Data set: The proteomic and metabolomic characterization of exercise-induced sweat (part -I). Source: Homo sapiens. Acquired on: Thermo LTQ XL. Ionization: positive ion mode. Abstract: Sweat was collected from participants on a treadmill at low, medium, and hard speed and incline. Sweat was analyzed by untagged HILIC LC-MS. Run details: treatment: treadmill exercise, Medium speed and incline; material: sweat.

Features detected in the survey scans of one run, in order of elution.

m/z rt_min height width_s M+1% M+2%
87.091 1.16 1.0e5 2 - -
78.066 1.16 9.5e4 1 - -
72.080 1.16 1.0e5 2 - -
186.885 1.16 1.4e5 1 - -
86.096 1.18 1.1e5 3 - -
181.037 1.27 9.4e4 1 - -
74.060 1.31 1.2e5 1 - -
283.049 1.33 1.1e5 2 - -
83.060 1.38 1.0e5 3 - -
86.096 1.40 1.2e5 4 - -
212.149 1.42 9.1e4 3 - -
87.091 1.44 1.2e5 4 - -
124.087 1.44 1.1e5 4 - -
186.860 1.49 1.2e5 1 - -
124.086 1.51 1.2e5 3 - -
73.076 1.58 1.3e5 2 - -
90.055 1.59 1.1e5 1 - -
87.091 1.62 1.2e5 4 - -
86.096 1.62 1.1e5 1 - -
186.873 1.65 1.4e5 2 - -
90.055 1.67 1.1e5 3 - -
104.107 1.72 1.1e5 3 - -
72.081 1.72 1.3e5 1 - -
86.096 1.73 1.1e5 2 - -
90.055 1.74 8.7e4 1 - -
124.087 1.75 1.2e5 2 - -
83.060 1.75 1.1e5 2 - -
124.086 1.83 1.3e5 3 - -
87.091 1.85 1.3e5 7 - -
72.081 1.85 9.4e4 2 - -
90.054 1.86 1.3e5 2 - -
246.171 1.88 1.1e5 2 - -
124.086 1.94 1.2e5 5 - -
75.099 1.94 1.1e5 2 - -
70.065 1.96 9.0e4 2 - -
246.170 1.98 7.8e4 1 - -
409.153 1.98 1.3e5 1 - -
72.080 1.98 1.0e5 1 - -
90.055 2.00 1.4e5 3 - -
90.055 2.04 1.3e5 3 - -
